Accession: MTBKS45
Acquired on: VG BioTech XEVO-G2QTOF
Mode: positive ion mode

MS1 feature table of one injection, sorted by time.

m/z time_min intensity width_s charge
145.956 0.13 3.4e2 1 -
139.965 0.15 4.2e2 1 -
159.970 0.16 4.4e2 5 -
139.963 0.18 4.3e2 1 -
159.968 0.19 3.9e2 3 -
139.963 0.20 4.4e2 1 -
97.970 0.21 4.6e2 1 -
97.972 0.26 4.3e2 1 -
184.987 0.27 4.4e2 3 -
159.967 0.27 5.1e2 0 1
158.004 0.27 3.7e2 1 -
97.970 0.29 4.9e2 3 -
142.962 0.29 4.2e2 2 -
118.943 0.29 4.0e2 1 -
156.966 0.29 3.7e2 1 -
113.963 0.30 7.6e2 1 -
96.962 0.30 4.6e2 5 -
145.930 0.30 3.9e2 1 -
117.936 0.31 6.2e2 2 -
128.950 0.32 8.2e2 0 -
159.968 0.33 6.4e2 2 -
182.986 0.36 5.8e2 3 -
118.944 0.37 3.4e2 2 -
145.931 0.37 5.4e2 7 -
139.962 0.37 4.2e2 1 -
158.003 0.37 3.9e2 1 -
159.971 0.39 4.7e2 2 -
182.987 0.39 5.2e2 2 -
163.941 0.40 5.1e2 2 -
159.971 0.41 3.5e2 1 -
96.962 0.41 5.2e2 3 -
163.944 0.41 3.4e2 1 -
97.969 0.42 5.3e2 5 -
142.962 0.42 4.6e2 1 -
182.987 0.45 6.6e2 1 1
159.965 0.46 3.8e2 2 -
142.962 0.49 3.6e2 1 -
139.965 0.50 4.0e2 1 -
159.970 0.50 4.1e2 1 -
184.987 0.51 3.7e2 2 -
142.961 0.51 3.7e2 1 -
145.931 0.52 3.7e2 2 -
118.943 0.53 4.6e2 4 -
96.962 0.57 4.8e2 5 -
145.955 0.57 4.4e2 1 -
145.928 0.57 4.1e2 0 -
159.968 0.58 4.2e2 1 -
158.005 0.60 3.6e2 3 -
118.940 0.60 4.0e2 0 1
159.970 0.60 3.5e2 1 -
159.966 0.61 3.9e2 1 -
184.985 0.62 3.7e2 2 -
145.930 0.62 4.0e2 2 1
97.970 0.63 5.1e2 1 -
118.943 0.64 4.1e2 2 -
159.969 0.65 4.9e2 2 -
184.991 0.65 3.5e2 1 -
159.971 0.66 4.4e2 2 -
142.962 0.66 4.3e2 3 -
143.960 0.66 7.3e2 3 1
139.963 0.66 4.6e2 1 -
139.966 0.66 4.4e2 1 -
142.960 0.67 4.6e2 2 -
182.986 0.67 6.3e2 1 -
159.968 0.67 5.9e2 1 -
117.936 0.68 3.8e2 1 -
81.523 0.69 5.4e2 1 -
86.993 0.69 6.7e2 0 -
247.893 0.69 4.2e2 1 -
112.112 0.69 4.1e2 2 -
239.972 0.70 8.4e2 1 -
314.920 0.70 3.8e2 0 -
113.964 0.70 4.0e2 1 -
167.013 0.71 7.0e2 1 -
313.927 0.71 5.0e2 1 -
147.169 0.71 3.4e2 1 -
230.892 0.71 6.7e2 1 -
90.527 0.71 6.2e2 1 -
247.894 0.71 3.6e2 1 -
688.813 0.71 4.8e2 1 -
88.991 0.71 4.1e2 1 -
116.986 0.72 6.5e2 3 -
330.931 0.72 6.5e2 3 -
134.001 0.72 5.1e2 2 -
544.836 0.72 3.4e2 1 -
73.533 0.72 7.3e2 2 -
203.973 0.72 7.0e2 1 -
542.885 0.72 5.1e2 2 -
185.964 0.72 4.5e2 1 -
528.860 0.72 4.1e2 1 -
270.949 0.72 4.0e2 3 -
430.894 0.72 3.8e2 1 -
686.817 0.72 8.7e2 3 -
242.002 0.72 6.9e2 3 -
268.948 0.72 6.7e2 2 -
429.851 0.72 5.8e2 4 -
655.864 0.72 5.2e2 1 -
557.851 0.72 5.2e2 1 -
413.868 0.72 4.4e2 2 -
644.848 0.72 3.9e2 1 -
